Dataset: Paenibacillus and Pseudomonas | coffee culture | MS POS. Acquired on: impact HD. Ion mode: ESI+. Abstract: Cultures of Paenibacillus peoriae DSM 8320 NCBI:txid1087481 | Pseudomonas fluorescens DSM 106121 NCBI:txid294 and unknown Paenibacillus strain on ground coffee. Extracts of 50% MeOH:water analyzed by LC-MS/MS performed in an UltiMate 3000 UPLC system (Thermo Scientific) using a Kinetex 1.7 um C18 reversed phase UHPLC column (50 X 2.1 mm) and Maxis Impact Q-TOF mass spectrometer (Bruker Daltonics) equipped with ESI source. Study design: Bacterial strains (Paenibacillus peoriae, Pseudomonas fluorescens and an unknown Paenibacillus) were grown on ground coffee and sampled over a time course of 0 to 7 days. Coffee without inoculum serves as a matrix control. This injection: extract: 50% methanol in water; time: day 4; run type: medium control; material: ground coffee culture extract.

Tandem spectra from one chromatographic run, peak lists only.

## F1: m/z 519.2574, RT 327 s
184.0433 [5]
195.0592 [3]
437.1963 [8]
517.3680 [60]
519.2576 [100]

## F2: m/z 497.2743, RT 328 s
104.9486 [5]
134.9638 [19]
160.0466 [5]
184.0431 [14]
186.9678 [7]
195.0588 [28]
196.0646 [6]
435.1870 [6]
438.2025 [7]
441.2076 [28]
442.2137 [9]
478.3226 [6]
495.3001 [6]
497.2743 [100]

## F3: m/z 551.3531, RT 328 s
104.0644 [3]
107.9245 [2]
109.0611 [2]
134.9662 [4]
156.9478 [2]
184.0440 [8]
195.0593 [24]
196.0656 [2]
220.9575 [2]
296.9012 [2]
306.9261 [2]
363.1595 [2]
380.1797 [2]
463.2148 [4]
464.2148 [3]
549.2764 [3]
549.3510 [4]
551.3550 [100]

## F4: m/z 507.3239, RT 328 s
160.9837 [5]
171.0077 [2]
194.0883 [4]
195.0587 [31]
196.0638 [6]
224.1005 [3]
225.1051 [6]
254.2236 [3]
262.9575 [3]
505.2852 [2]
505.3873 [4]
507.3243 [100]

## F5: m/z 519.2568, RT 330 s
104.0677 [1]
104.9479 [1]
134.9717 [1]
160.0385 [1]
160.9858 [1]
161.0418 [1]
163.0051 [1]
173.0475 [1]
184.0419 [5]
195.0585 [3]
241.1191 [1]
268.0717 [1]
301.1890 [1]
337.0896 [1]
351.1104 [1]
363.1538 [1]
385.2775 [1]
399.0597 [1]
437.2002 [3]
438.2083 [1]
463.2104 [2]
516.2820 [1]
517.3666 [10]
519.2563 [100]

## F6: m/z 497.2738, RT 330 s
90.0435 [3]
104.9467 [5]
134.9651 [7]
163.0017 [3]
184.0438 [11]
186.9668 [6]
195.0583 [11]
267.1169 [3]
338.2672 [3]
441.2087 [30]
442.2094 [10]
494.2242 [3]
494.3264 [3]
495.3072 [6]
497.2719 [100]

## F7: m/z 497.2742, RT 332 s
107.0436 [1]
120.9455 [2]
134.9642 [3]
137.0177 [1]
142.0492 [1]
160.9859 [1]
184.0420 [2]
195.0599 [4]
254.0539 [1]
308.0948 [1]
385.1489 [2]
434.2792 [1]
441.2099 [26]
442.2139 [6]
494.3146 [1]
497.2733 [100]

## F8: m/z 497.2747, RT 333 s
104.9497 [1]
134.9666 [1]
152.0682 [1]
184.0451 [2]
195.0607 [5]
301.1290 [2]
309.1117 [1]
385.1422 [3]
386.1415 [1]
441.2091 [36]
442.2097 [9]
443.2150 [2]
495.3078 [2]
497.2743 [100]

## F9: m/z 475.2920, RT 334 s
160.9838 [3]
195.0589 [3]
251.0241 [94]
252.0291 [13]
307.0926 [100]
308.0958 [19]
325.1108 [3]
363.1602 [88]
364.1616 [18]
365.1689 [4]
419.2276 [7]
473.3403 [15]

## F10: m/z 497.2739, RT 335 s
86.0518 [4]
104.9495 [5]
134.9664 [9]
160.9887 [6]
184.0414 [7]
195.0556 [7]
309.1860 [3]
365.1510 [4]
385.1447 [6]
441.2102 [23]
442.2110 [10]
494.1946 [4]
497.2746 [100]

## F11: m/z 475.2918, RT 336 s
104.9480 [10]
128.9104 [5]
160.9860 [9]
171.1175 [5]
184.8595 [7]
195.0592 [33]
228.9616 [7]
251.0240 [100]
252.0297 [19]
299.0793 [5]
307.0940 [93]
308.0978 [24]
363.1622 [91]
364.1610 [21]
365.1512 [5]
419.2236 [6]
473.1745 [6]
473.2413 [8]
473.3379 [33]

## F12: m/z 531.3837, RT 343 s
120.9436 [3]
134.9671 [3]
160.0420 [5]
160.9836 [5]
195.0598 [12]
203.0395 [3]
284.9783 [2]
337.0914 [3]
363.1611 [3]
531.3846 [100]
